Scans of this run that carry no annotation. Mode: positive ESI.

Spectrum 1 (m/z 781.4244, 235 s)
91.0579   0.08
163.1433   0.13
226.0946   0.08
234.1882   0.14
249.2740   0.08
311.1304   0.07
333.0495   0.08
349.1309   0.07
362.2279   0.28
364.2336   0.11
365.1927   1.00
366.1998   0.31
367.2004   0.14
369.1623   0.08
376.1668   0.08
376.2472   0.19
377.1364   0.08
377.2566   0.14
393.1907   0.07
394.6994   0.10
408.2406   0.10
409.2567   0.08
411.2603   0.08
421.2273   0.10
422.2156   0.08
428.2168   0.08
428.2632   0.14
430.2357   0.08
434.2600   0.08
436.2280   0.07
437.1912   0.07
439.2310   0.80
440.2299   0.37
535.2551   0.08
656.5731   0.10
725.0901   0.09

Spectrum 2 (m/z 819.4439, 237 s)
131.9913   0.07
236.9911   0.07
255.1184   0.07
262.0832   0.07
264.1624   0.08
284.2410   0.08
308.2093   0.07
348.1201   0.07
349.9682   0.07
355.1818   0.07
364.2389   0.08
365.1995   0.13
371.1766   0.07
403.1751   0.07
407.1896   0.07
409.2592   0.07
421.2189   1.00
422.2233   0.23
422.2782   0.10
423.0622   0.07
423.2157   0.08
424.2333   0.07
434.2538   0.07
465.5024   0.07
466.2424   0.08
466.2757   0.06
470.1260   0.07
473.2038   0.07
537.2001   0.07
545.5547   0.07
577.9943   0.06
592.8026   0.06
631.7702   0.07
637.1698   0.08
669.1177   0.07
688.9091   0.07

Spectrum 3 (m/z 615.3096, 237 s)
142.1206   0.11
171.1016   0.09
194.1108   0.08
224.1641   0.10
231.1384   0.08
239.0952   0.09
261.1496   0.08
267.0783   0.18
285.7464   0.09
325.1887   0.09
326.1976   1.00
327.0722   0.08
327.2021   0.50
328.1811   0.16
352.2320   0.09
366.1914   0.12
398.2187   0.11
404.7273   0.09
432.2101   0.08
435.2630   0.08
437.2698   0.17
438.2656   0.11
452.2257   0.10
461.9877   0.09
479.2458   0.22
481.2368   0.15
518.2121   0.08
565.2789   0.08
565.8754   0.08
587.2957   0.08
597.3019   0.56
598.3040   0.18
599.3177   0.11
613.2944   0.38
613.3902   0.09
615.3080   0.39

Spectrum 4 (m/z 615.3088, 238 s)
107.0842   0.07
113.0390   0.06
171.0996   0.07
199.0954   0.11
211.9311   0.08
233.0884   0.07
267.0865   0.10
283.0840   0.06
283.1215   0.06
287.2407   0.14
298.2314   0.06
300.1353   0.07
310.1624   0.06
326.1992   1.00
327.2029   0.33
328.1772   0.08
328.2006   0.14
330.1863   0.06
332.0479   0.06
377.2410   0.07
401.1556   0.06
412.7716   0.07
414.6622   0.08
437.2648   0.06
479.2382   0.18
480.2386   0.13
503.5510   0.07
509.5269   0.08
519.4410   0.07
597.3059   0.40
598.3019   0.14
599.2849   0.11
601.3579   0.07
612.3213   0.07
613.2968   0.46
615.3112   0.35

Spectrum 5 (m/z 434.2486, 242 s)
125.8425   0.03
167.1125   0.02
168.8852   0.02
173.1251   0.03
179.1344   0.02
197.1928   0.02
201.0800   0.03
213.2078   0.02
223.0582   0.15
224.0638   0.02
225.0819   0.03
232.1623   0.02
232.9394   0.03
235.0188   0.02
235.1134   0.02
235.1867   0.04
240.9881   0.02
241.1024   0.02
255.0707   0.02
255.1280   0.03
260.1277   0.02
260.2015   0.02
285.1478   0.02
291.1602   0.02
292.1816   0.02
305.1385   0.02
307.9403   0.03
310.2078   0.02
320.2045   0.02
369.1775   0.02
369.7093   0.03
397.7224   0.02
413.2689   0.03
425.0905   0.02
432.2279   0.02
434.2510   1.00

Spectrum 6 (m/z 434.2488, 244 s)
52.9900   0.04
147.0797   0.04
178.7937   0.04
181.0134   0.04
200.1331   0.05
203.0779   0.04
207.0711   0.03
218.1421   0.04
223.0607   0.07
223.0940   0.03
233.0581   0.04
234.1821   0.09
237.1231   0.06
246.1448   0.06
279.0738   0.03
285.8174   0.04
303.2018   0.03
309.1153   0.04
334.1914   0.04
341.1259   0.04
341.2399   0.03
345.1262   0.04
347.6749   0.04
348.1196   0.05
348.1501   0.04
360.2152   0.03
369.2124   0.05
369.7250   0.04
374.2318   0.03
375.2336   0.03
378.2235   0.05
383.9900   0.04
397.1859   0.04
403.2874   0.04
423.8566   0.03
434.2522   1.00

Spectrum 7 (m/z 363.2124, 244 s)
105.0671   0.06
108.9979   0.04
147.9895   0.05
153.1279   0.05
160.0038   0.04
163.1054   0.05
164.0829   0.05
169.0147   0.06
183.1124   0.05
185.1326   0.04
188.9189   0.04
209.1270   0.04
223.0673   0.05
224.1298   0.04
234.1807   0.07
240.1949   0.04
242.0927   0.07
247.1388   0.05
250.0920   0.04
264.1821   0.05
287.1605   0.05
292.8526   0.05
297.1566   0.05
307.2145   0.05
309.1293   0.05
315.2061   0.05
318.1459   0.05
318.1810   0.05
323.1106   0.04
325.2178   0.05
329.2720   0.04
339.9102   0.05
341.1774   0.04
344.8046   0.05
361.2262   0.08
363.2166   1.00

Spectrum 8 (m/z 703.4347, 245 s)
151.1514   0.08
189.0966   0.06
212.2006   0.06
222.0516   0.06
226.0468   0.07
232.8939   0.06
239.0916   0.06
245.0529   0.07
245.1308   0.07
261.1496   0.07
283.1147   0.06
319.2365   0.07
331.1671   0.06
345.1888   0.08
347.1849   0.09
349.2128   0.08
349.8864   0.07
349.9311   0.06
359.2221   0.07
362.2284   0.34
363.2145   1.00
364.2164   0.36
365.1980   0.13
376.2527   0.06
377.2525   0.06
379.1893   0.06
390.2275   0.06
391.2117   0.07
393.1944   0.06
395.1861   0.06
437.1959   0.14
439.0870   0.06
534.2887   0.06
537.5879   0.06
577.5017   0.06
599.6993   0.08

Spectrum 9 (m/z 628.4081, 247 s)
67.0849   0.04
100.1130   0.05
101.0227   0.05
142.1214   0.16
143.1283   0.06
178.0092   0.04
187.0958   0.07
188.1015   0.07
224.1648   0.10
230.9265   0.04
237.0715   0.07
287.2333   0.15
312.1696   0.04
315.2233   0.03
324.1868   0.05
327.1509   0.11
328.1585   0.06
340.1777   0.16
340.2253   0.04
340.2767   0.03
341.1694   0.04
342.1924   1.00
343.1945   0.21
344.1930   0.05
366.1807   0.04
376.2408   0.04
425.2340   0.03
437.2202   0.04
437.2576   0.04
440.7942   0.04
527.3134   0.04
557.6853   0.04
586.2732   0.04
597.2952   0.08
625.3177   0.04
628.4025   0.03

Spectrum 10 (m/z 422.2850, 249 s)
63.9039   0.04
107.0884   0.04
109.0999   0.05
112.1205   0.06
137.0284   0.06
164.0704   0.05
181.0178   0.05
181.1651   0.04
191.1085   0.06
194.9718   0.06
226.9518   0.04
235.0498   0.04
241.9226   0.05
252.1922   0.06
276.9964   0.07
280.0391   0.05
289.1113   0.05
291.2066   0.04
318.1285   0.05
341.0159   0.05
341.0527   0.05
360.1588   0.05
361.2211   0.05
362.1674   0.04
371.9830   0.05
374.2283   0.04
374.8831   0.05
375.7160   0.07
379.2180   0.04
382.2256   0.07
403.2279   0.06
404.2732   0.18
406.1990   0.04
415.1291   0.06
419.2188   0.06
422.2895   1.00

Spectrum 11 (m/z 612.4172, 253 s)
99.0037   0.08
103.0547   0.08
142.1253   0.17
143.1242   0.09
152.0728   0.09
169.0773   0.16
171.1042   0.09
172.8867   0.08
210.1502   0.18
211.1550   0.09
224.1625   0.22
244.2432   0.09
247.0727   0.08
291.1480   0.09
324.1776   0.13
326.1963   1.00
327.1656   0.09
327.2017   0.26
328.1667   0.08
329.1909   0.08
336.1768   0.08
337.1300   0.08
339.1467   0.10
340.1793   0.09
349.2013   0.10
373.7384   0.10
376.2453   0.12
381.1512   0.11
383.1122   0.09
396.6748   0.10
441.2747   0.08
453.2926   0.08
454.3047   0.09
458.1791   0.10
463.2433   0.10
597.3076   0.08

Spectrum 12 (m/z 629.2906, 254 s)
100.1112   0.18
101.0227   0.09
101.1143   0.09
133.0661   0.09
142.1227   0.09
157.0417   0.09
175.1241   0.10
178.9242   0.09
193.1279   0.09
202.8964   0.09
224.1664   0.13
235.1229   0.08
237.0729   0.11
239.0841   0.13
246.1480   0.10
287.2375   0.17
312.1674   0.11
315.2325   0.17
323.1572   0.09
327.1573   0.86
328.1570   0.19
340.1708   0.14
342.1896   1.00
343.1924   0.46
344.1951   0.14
353.1532   0.12
376.2532   0.10
379.2232   0.11
463.2403   0.09
471.1908   0.16
523.2498   0.11
597.1437   0.11
597.3060   0.12
598.3165   0.16
624.2393   0.10
629.2941   0.80

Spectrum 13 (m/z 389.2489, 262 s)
111.0795   0.02
117.0266   0.02
125.0979   0.03
129.0376   0.02
144.0570   0.03
151.0365   0.03
165.0513   0.03
167.0074   0.02
171.0999   0.08
172.1040   0.04
175.0731   0.03
175.1029   0.02
181.1617   0.06
188.1263   0.02
190.0970   0.03
191.0265   0.03
198.0799   0.03
216.0744   0.02
217.8570   0.03
221.1095   0.03
225.0902   0.03
232.1655   0.03
247.1512   0.02
251.2169   0.03
263.1252   0.03
269.0276   0.03
272.0953   0.03
302.0348   0.02
302.0659   0.03
303.1213   0.09
331.1563   0.02
336.0350   0.03
342.1264   0.02
353.8778   0.03
374.2344   0.04
389.2507   1.00

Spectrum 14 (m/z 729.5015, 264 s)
109.0663   0.05
122.0972   0.04
141.0601   0.04
158.0157   0.05
212.2120   0.04
215.0076   0.04
215.0339   0.05
233.1489   0.04
234.1871   0.05
250.1042   0.04
254.0417   0.05
311.1513   0.06
335.1340   0.06
348.2164   0.04
350.8659   0.04
352.2393   0.04
353.2374   0.04
359.2444   0.05
374.2392   0.04
375.2100   0.08
375.7768   0.05
376.2457   1.00
377.2474   0.25
378.2472   0.06
379.2068   0.22
383.8529   0.05
408.2786   0.05
409.2403   0.05
434.2382   0.05
457.0934   0.04
477.1214   0.04
500.9989   0.04
532.9456   0.06
549.2986   0.04
680.3157   0.04
727.4606   0.04

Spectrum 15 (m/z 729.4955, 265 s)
156.8568   0.07
184.1234   0.06
204.1026   0.06
223.0192   0.09
234.1833   0.07
235.1345   0.08
275.1963   0.06
282.1940   0.09
305.2354   0.07
315.2265   0.08
361.1669   0.07
362.2192   0.06
372.8806   0.06
374.1808   0.08
375.2076   0.08
376.2454   1.00
377.1939   0.09
377.2465   0.27
378.2654   0.08
379.2068   0.19
380.2090   0.09
380.3122   0.06
382.2204   0.06
408.2635   0.06
420.1716   0.06
423.2740   0.06
487.4454   0.06
490.9453   0.06
494.2717   0.07
511.1941   0.07
589.7768   0.08
591.6877   0.08
598.0131   0.06
653.7498   0.07
656.2918   0.08
686.4289   0.06

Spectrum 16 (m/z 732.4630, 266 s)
121.0218   0.09
134.1656   0.10
135.1310   0.07
140.0642   0.07
203.1030   0.07
215.1067   0.08
226.9511   0.07
234.1833   0.07
273.1958   0.10
276.1217   0.08
314.2415   0.07
332.2280   0.09
338.1686   0.08
361.2086   0.07
368.1950   0.07
371.1647   0.10
375.2158   0.08
376.2447   1.00
377.2461   0.38
378.2635   0.15
379.2102   0.44
379.2640   0.08
380.2112   0.12
380.2424   0.07
381.2142   0.16
391.1442   0.08
394.2516   0.10
411.2720   0.08
422.3041   0.07
441.2161   0.07
462.9717   0.08
575.0641   0.09
595.1207   0.07
643.2781   0.07
730.4158   0.10
730.4908   0.07

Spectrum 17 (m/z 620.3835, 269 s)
191.0696   0.08
219.0689   0.07
220.1898   0.08
224.1702   0.10
232.1421   0.07
238.7285   0.10
239.0882   0.24
240.0935   0.16
250.0666   0.07
275.0547   0.08
283.1950   0.07
303.0836   0.07
337.1850   0.09
350.8624   0.09
352.1741   0.20
353.1789   0.14
355.2455   0.07
359.1088   0.08
365.1614   0.08
376.2570   0.07
377.2474   0.09
378.8391   0.07
379.2033   0.07
379.2847   0.07
479.2760   0.17
479.3240   0.07
480.2701   0.08
494.0290   0.07
510.2681   0.09
553.8987   0.10
574.7592   0.07
599.2361   0.07
600.3232   0.07
618.3690   0.15
618.4484   0.08
620.3875   1.00

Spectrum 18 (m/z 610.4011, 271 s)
100.1150   0.06
142.1226   0.19
152.0667   0.08
168.8176   0.10
170.1002   0.07
172.2198   0.06
184.9615   0.06
187.0626   0.08
197.0804   0.13
199.0938   0.23
200.0942   0.06
223.9176   0.09
224.1630   0.22
225.1631   0.10
236.2680   0.06
246.1191   0.06
247.9460   0.07
255.0544   0.11
287.1742   0.07
287.2416   0.13
288.2444   0.07
290.9745   0.07
295.1485   0.06
298.2074   0.06
299.2455   0.08
324.1789   0.25
325.1796   0.11
326.1965   1.00
326.6505   0.06
327.2026   0.24
328.2001   0.07
337.2027   0.07
396.0245   0.06
411.2030   0.06
454.3158   0.07
595.2123   0.06

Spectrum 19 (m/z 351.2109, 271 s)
49.9402   0.27
95.1017   0.26
107.0874   0.28
110.0955   0.31
121.1050   0.27
125.0575   0.32
132.1123   0.26
142.1248   0.29
154.0919   0.25
156.1020   0.87
156.1299   0.38
156.1520   0.34
168.0710   0.28
174.1109   0.25
175.1340   0.32
186.1110   0.27
187.0980   0.25
199.0274   0.23
201.0571   0.25
207.1238   0.31
212.2019   1.00
227.0618   0.24
236.1273   0.24
262.1697   0.24
272.1274   0.30
302.0340   0.28
308.2471   0.24
308.6666   0.30
326.6937   0.31
333.1361   0.25
333.6845   0.49
335.1554   0.26
336.2492   0.25
336.2878   0.25
337.1150   0.24
351.2139   0.31

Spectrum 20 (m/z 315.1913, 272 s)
94.8866   0.03
95.8955   0.04
105.0690   0.03
109.1018   0.04
135.0456   0.04
147.1191   0.04
156.1151   0.03
159.0785   0.04
165.1350   0.03
169.1078   0.03
175.1345   0.04
176.0840   0.04
183.1108   0.04
186.1414   0.04
188.0253   0.03
198.0323   0.03
201.1790   0.03
205.0852   0.03
208.1350   0.03
219.7501   0.04
236.1983   0.04
239.0979   0.04
241.0284   0.04
251.1033   0.04
253.1671   0.03
258.1061   0.04
266.9748   0.03
273.1338   0.03
273.2202   0.04
276.2015   0.04
287.2356   0.03
296.1257   0.04
297.1833   0.23
298.1832   0.06
313.1786   0.08
315.1935   1.00

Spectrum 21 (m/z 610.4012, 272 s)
88.8962   0.05
152.0705   0.05
171.1015   0.05
181.1005   0.06
192.9286   0.05
199.0984   0.08
223.0493   0.05
224.1640   0.30
225.1694   0.07
228.1074   0.06
229.0703   0.05
229.1487   0.05
247.1293   0.08
251.1033   0.07
287.2333   0.08
288.2384   0.05
297.1942   0.06
298.2004   0.06
300.0421   0.05
315.1955   0.18
316.1913   0.05
324.1805   0.18
326.1966   1.00
327.1992   0.29
328.1966   0.06
329.1659   0.10
337.1816   0.05
338.2289   0.05
347.1776   0.05
388.2412   0.05
409.2650   0.05
433.2467   0.06
447.5272   0.05
461.2224   0.06
481.1170   0.05
567.0979   0.05

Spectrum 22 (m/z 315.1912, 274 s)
107.8539   0.05
109.1019   0.05
129.0581   0.06
141.0652   0.05
142.1262   0.07
157.0617   0.06
174.1246   0.06
181.1061   0.08
185.0975   0.06
185.1300   0.07
187.0714   0.05
187.1259   0.06
187.1531   0.05
195.1191   0.05
220.9380   0.06
233.1494   0.05
235.2084   0.07
236.1404   0.06
239.0919   0.06
248.8912   0.05
249.1425   0.05
251.0973   0.07
251.1604   0.05
254.1247   0.07
263.9009   0.06
264.0302   0.05
269.2205   0.06
274.1943   0.06
274.9066   0.06
295.1530   0.06
295.2043   0.07
297.1818   0.22
299.2108   0.07
303.1223   0.05
313.1833   0.05
315.1942   1.00

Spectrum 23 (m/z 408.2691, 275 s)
112.0719   0.03
125.0578   0.03
128.1101   0.04
141.0556   0.03
159.0107   0.03
161.0983   0.03
181.0872   0.03
196.1021   0.03
205.0425   0.03
205.0824   0.03
206.1270   0.03
212.1978   0.04
228.8415   0.03
241.0844   0.03
241.9873   0.03
261.1240   0.03
277.1053   0.03
279.1501   0.03
299.1602   0.03
305.1387   0.04
315.1559   0.03
316.8442   0.03
321.1099   0.06
323.1427   0.03
333.6815   0.03
361.1336   0.03
362.2359   0.03
372.0439   0.04
376.2435   0.08
377.1946   0.04
377.2512   0.05
378.2468   0.03
387.4455   0.03
391.1606   0.03
405.2362   0.03
408.2722   1.00

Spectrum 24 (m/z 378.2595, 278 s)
123.0118   0.01
123.9053   0.01
143.0721   0.01
146.0707   0.01
147.1142   0.01
149.0981   0.01
157.0690   0.01
164.0803   0.01
165.0527   0.01
165.1503   0.01
167.0666   0.03
168.1360   0.01
175.1160   0.01
187.1502   0.01
194.8576   0.01
195.1260   0.01
211.0627   0.01
226.0588   0.01
234.1864   0.03
250.1140   0.01
258.2373   0.01
271.1276   0.02
273.1798   0.01
288.1066   0.01
320.2439   0.01
324.7225   0.02
331.1598   0.03
332.1628   0.01
358.2194   0.02
359.0411   0.02
359.2146   0.02
359.2674   0.01
360.8991   0.01
375.2797   0.01
376.2469   0.39
378.2621   1.00

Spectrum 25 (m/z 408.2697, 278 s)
45.9714   0.05
125.0289   0.05
145.0190   0.05
158.0009   0.06
161.0932   0.05
170.7918   0.05
191.0587   0.06
191.1028   0.05
211.0685   0.05
219.0661   0.05
229.0540   0.05
235.1319   0.05
237.0801   0.05
241.1211   0.05
254.1752   0.05
255.0677   0.06
269.0700   0.05
271.1145   0.06
280.3419   0.06
285.1417   0.08
306.1965   0.05
313.1914   0.05
316.9292   0.07
318.8811   0.07
329.1419   0.05
330.9173   0.05
331.1581   0.20
339.1398   0.05
350.2440   0.06
361.8829   0.05
369.6598   0.08
377.2541   0.14
390.2439   0.05
397.7782   0.05
406.1872   0.15
408.2710   1.00

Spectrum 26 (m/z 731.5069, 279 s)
95.0495   0.07
147.9555   0.06
149.0300   0.08
179.0386   0.08
204.0484   0.07
234.1823   0.13
269.0961   0.09
271.1571   0.08
301.1499   0.07
305.1421   0.08
317.1277   0.08
327.0724   0.08
329.1635   0.07
332.1930   0.07
336.1700   0.08
337.8874   0.10
376.2474   0.98
377.2450   0.30
378.2601   1.00
379.2055   0.16
379.2636   0.07
380.2638   0.07
381.1751   0.08
381.2198   0.07
384.1810   0.09
393.2142   0.07
408.2671   0.10
413.2691   0.08
425.2139   0.07
455.1385   0.07
476.1616   0.07
533.2679   0.07
551.5360   0.07
561.6412   0.09
589.0289   0.07
664.2563   0.07

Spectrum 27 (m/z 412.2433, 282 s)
107.0448   0.07
134.1102   0.08
173.1013   0.08
183.0500   0.09
187.0736   0.07
191.1491   0.08
211.1432   0.07
212.1958   0.13
227.1369   0.08
235.0795   0.07
240.0308   0.07
255.0513   0.07
258.1344   0.07
263.1601   0.07
269.1086   0.09
273.1858   0.07
280.1314   0.07
280.2147   0.08
281.1250   0.07
283.1242   0.07
298.1517   0.07
313.1684   0.10
318.7773   0.13
326.1688   0.08
329.1422   0.09
331.1640   0.08
347.1954   0.08
369.1655   0.07
375.1786   0.07
384.6914   0.07
395.1972   0.07
408.5034   0.08
409.2532   0.12
410.1976   0.07
410.2555   0.07
412.2444   1.00

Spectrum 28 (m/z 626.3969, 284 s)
132.0779   0.05
142.1220   0.11
143.1264   0.04
165.0194   0.04
184.8044   0.04
185.0792   0.07
187.0986   0.04
224.1631   0.52
225.1638   0.09
279.1259   0.04
286.0788   0.04
287.2323   0.07
291.1475   0.04
296.0894   0.05
312.1793   0.08
327.1532   0.05
328.1269   0.06
331.1842   0.04
335.1734   0.04
337.0709   0.04
340.1729   1.00
341.1776   0.20
342.1901   0.05
343.1127   0.04
357.2169   0.04
376.8224   0.04
387.1818   0.04
404.2098   0.04
408.1370   0.04
435.2487   0.04
451.2473   0.06
467.9953   0.04
496.2378   0.04
595.2831   0.14
610.4158   0.09
623.3338   0.07

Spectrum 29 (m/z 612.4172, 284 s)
100.1134   0.06
107.0468   0.03
142.1239   0.12
161.1028   0.03
171.0977   0.07
181.1803   0.03
189.1673   0.04
198.1465   0.03
199.0964   0.13
204.1117   0.03
216.1030   0.04
222.1369   0.03
224.1320   0.04
224.1652   0.09
225.1697   0.04
246.9440   0.03
277.1873   0.03
285.1431   0.05
287.2364   0.06
287.8152   0.03
288.9915   0.03
298.2032   0.05
316.1492   0.03
324.1792   0.16
325.1916   0.06
326.1960   1.00
327.1983   0.18
328.2038   0.06
330.1898   0.03
331.1896   0.03
399.1158   0.03
441.2948   0.03
512.9591   0.03
587.1687   0.03
597.2952   0.03
610.4417   0.03

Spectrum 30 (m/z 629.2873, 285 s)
87.9340   0.10
99.0064   0.15
100.1117   0.22
142.1227   0.17
178.1763   0.11
213.0747   0.12
224.1647   0.88
225.1649   0.21
226.1749   0.15
237.0768   0.16
239.0896   0.25
242.1415   0.09
243.8852   0.08
246.1475   0.09
277.1709   0.09
283.1814   0.11
288.2325   0.12
326.1895   0.16
326.2169   0.10
327.1635   0.09
333.6993   0.09
340.1742   1.00
341.1776   0.25
343.1918   0.17
364.1760   0.13
366.1840   0.34
387.2440   0.20
393.2211   0.09
409.0102   0.10
435.2631   0.09
437.2319   0.12
493.2711   0.14
495.2383   0.11
595.2818   0.22
596.2883   0.15
629.2875   0.18

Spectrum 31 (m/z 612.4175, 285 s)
54.0602   0.04
93.1263   0.04
100.1135   0.04
115.9222   0.04
142.1218   0.12
159.1107   0.04
171.1022   0.05
173.1064   0.04
191.1463   0.04
193.0885   0.04
199.0950   0.06
217.0522   0.04
217.9005   0.04
224.1636   0.04
225.2091   0.04
233.1181   0.05
242.7675   0.04
285.1461   0.05
289.1812   0.04
293.1787   0.06
298.1942   0.07
318.1840   0.05
324.1815   0.13
325.1779   0.12
326.1951   1.00
327.1995   0.32
330.1384   0.04
331.1890   0.11
351.1152   0.04
372.9764   0.05
374.2229   0.04
383.1741   0.04
399.1598   0.04
426.8437   0.04
454.3181   0.05
481.2539   0.04

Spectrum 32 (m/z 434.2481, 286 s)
135.0500   0.05
149.0249   0.05
155.0844   0.06
159.0807   0.05
171.1142   0.05
204.1055   0.06
212.2090   0.05
236.1825   0.06
238.1197   0.05
239.0451   0.05
243.0438   0.05
245.7790   0.05
250.0789   0.05
251.0840   0.05
257.1760   0.06
295.1521   0.05
305.0825   0.05
311.1349   0.05
320.2219   0.06
329.1399   0.05
337.6563   0.06
346.1386   0.05
353.1645   0.06
362.0716   0.05
366.1696   0.05
374.2273   0.20
375.2327   0.09
376.2391   0.11
377.2505   0.05
382.2204   0.05
392.2476   0.05
414.1469   0.05
415.3062   0.05
428.1610   0.05
431.9709   0.06
434.2505   1.00

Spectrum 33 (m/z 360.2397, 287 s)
97.0037   0.17
128.1008   0.14
145.1050   0.17
151.0093   0.20
157.8605   0.15
159.0456   0.17
163.0135   0.18
187.1444   0.17
205.0506   0.14
205.1276   0.18
206.0037   0.14
206.0408   0.16
217.0788   0.15
221.0854   0.15
229.1513   0.15
231.0776   0.15
233.1487   0.20
249.0758   0.17
251.0303   0.17
263.0924   0.22
269.1577   0.21
271.7173   0.19
272.1210   0.17
273.1892   0.15
291.1581   0.15
294.9573   0.23
315.1893   0.15
319.0974   0.17
328.1814   0.15
329.1377   0.15
333.0164   0.17
343.1131   0.21
347.1468   0.18
357.1948   0.17
358.0530   0.22
360.2445   1.00

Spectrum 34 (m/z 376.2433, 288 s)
91.0597   0.02
117.0738   0.03
123.0977   0.03
129.0736   0.03
145.1026   0.02
151.0387   0.03
161.0955   0.02
163.1152   0.03
169.0972   0.02
175.1105   0.02
181.1029   0.03
184.1127   0.04
188.1396   0.03
191.0656   0.03
205.1049   0.03
206.1123   0.02
234.1821   0.10
241.0744   0.02
255.2295   0.03
269.1447   0.03
288.1332   0.03
292.0895   0.03
292.1984   0.03
299.9555   0.03
302.1589   0.02
303.1804   0.02
322.1268   0.03
330.1605   0.03
330.2373   0.04
336.1695   0.02
346.2336   0.07
347.1455   0.04
347.2353   0.03
351.1778   0.03
374.2319   0.14
376.2461   1.00

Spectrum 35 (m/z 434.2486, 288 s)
130.0751   0.05
151.0778   0.04
179.0037   0.05
187.1145   0.04
193.0832   0.05
206.0780   0.04
207.0363   0.04
210.2448   0.04
234.0736   0.04
239.0544   0.04
239.2391   0.04
240.1173   0.05
249.0810   0.05
254.0987   0.05
277.1049   0.04
300.1555   0.04
303.1215   0.04
321.8697   0.04
323.9441   0.04
330.2402   0.13
331.2386   0.04
345.1312   0.05
347.1500   0.04
349.2087   0.04
352.2802   0.05
353.1793   0.04
355.9283   0.04
357.9062   0.05
374.2251   0.20
375.2301   0.08
376.2435   0.06
390.6838   0.04
399.7689   0.04
414.1551   0.05
422.9752   0.04
434.2511   1.00

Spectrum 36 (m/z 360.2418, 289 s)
146.0873   0.13
166.0927   0.14
175.0736   0.10
183.1121   0.12
192.0446   0.11
193.0527   0.12
193.0887   0.11
199.1174   0.14
201.0490   0.09
203.1796   0.10
207.0621   0.11
210.0659   0.16
225.1556   0.10
229.0640   0.14
233.0303   0.11
234.0341   0.11
234.1589   0.09
237.7943   0.10
241.1547   0.11
252.8945   0.11
267.1012   0.10
269.7687   0.12
271.8913   0.16
272.1342   0.09
273.1037   0.10
284.2072   0.09
294.1205   0.15
294.1512   0.15
297.1046   0.09
323.1493   0.15
337.1117   0.12
341.2024   0.09
344.2313   0.09
345.9395   0.13
358.2025   0.13
360.2438   1.00

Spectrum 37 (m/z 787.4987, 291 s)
181.0522   0.08
223.0610   0.08
224.7706   0.09
230.2254   0.08
234.1865   0.09
249.0729   0.10
251.1094   0.08
267.1599   0.08
301.7025   0.08
314.1746   0.08
329.8569   0.09
344.2241   0.08
357.6617   0.09
374.2294   0.22
375.2352   0.10
376.2434   0.82
377.2466   0.20
380.2077   0.07
380.2349   0.08
387.1591   0.08
391.2980   0.08
392.2441   0.11
404.2371   0.30
405.2426   0.12
406.2101   0.08
408.2827   0.07
409.2433   0.09
410.2396   0.10
422.2867   0.27
434.2543   1.00
435.2581   0.28
439.2411   0.08
479.1932   0.10
616.3266   0.11
674.7774   0.08
771.3791   0.08

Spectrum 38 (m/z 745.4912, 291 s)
155.0870   0.07
177.0916   0.06
192.0972   0.06
225.0930   0.06
227.1162   0.06
245.0527   0.06
278.1830   0.07
293.1690   0.06
330.2402   0.06
334.2046   0.10
335.2725   0.06
339.1835   0.06
348.1496   0.06
349.2312   0.07
362.0189   0.08
373.2193   0.07
374.2276   0.10
375.2378   0.08
376.2447   1.00
377.2434   0.25
392.2415   0.55
393.2459   0.06
404.2171   0.06
404.2413   0.11
413.2224   0.08
422.1858   0.06
422.2839   0.09
429.1545   0.07
434.2497   0.32
435.2480   0.10
439.2180   0.07
441.3084   0.06
583.2314   0.06
623.9001   0.07
626.9215   0.06
650.1726   0.06

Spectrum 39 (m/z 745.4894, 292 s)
131.0805   0.07
145.0573   0.06
199.0699   0.06
206.2412   0.05
222.0575   0.07
227.0533   0.06
240.1762   0.05
251.0654   0.05
262.1714   0.06
273.1397   0.06
336.1735   0.05
351.2093   0.07
373.2039   0.05
374.1814   0.05
374.2234   0.13
375.2317   0.05
376.2448   1.00
377.2462   0.20
377.9641   0.05
378.2630   0.08
379.2732   0.05
391.2087   0.18
392.2368   0.31
393.2407   0.14
402.3204   0.05
405.2396   0.05
408.2186   0.05
426.9681   0.05
434.2483   0.24
435.1171   0.06
435.2559   0.06
437.2882   0.09
450.2766   0.06
486.0497   0.06
679.0604   0.05
745.4939   0.06

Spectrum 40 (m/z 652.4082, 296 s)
100.1071   0.04
143.0291   0.05
165.0275   0.05
168.1101   0.05
206.0983   0.04
224.1634   0.11
239.0902   0.18
240.1006   0.05
249.0813   0.07
255.0828   0.22
256.0852   0.06
257.1018   0.12
267.0905   0.05
273.1896   0.04
276.1287   0.04
329.1432   0.06
345.1283   0.05
347.1556   0.07
363.1181   0.05
365.1250   0.04
366.1835   0.13
367.2183   0.04
382.1786   0.09
384.1884   0.05
432.3191   0.04
441.1581   0.04
492.2876   0.04
493.2894   0.11
509.2819   0.05
558.3063   0.04
632.4409   0.06
634.4059   0.07
649.3810   0.04
650.3962   0.76
650.8938   0.05
652.4111   1.00

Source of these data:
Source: Cyanobacteria
Mass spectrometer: maXis
Preparation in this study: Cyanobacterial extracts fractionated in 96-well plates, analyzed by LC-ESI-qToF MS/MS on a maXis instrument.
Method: LC-ESI-qToF MS/MS, maXis
Project: Cyanobacteria
Repository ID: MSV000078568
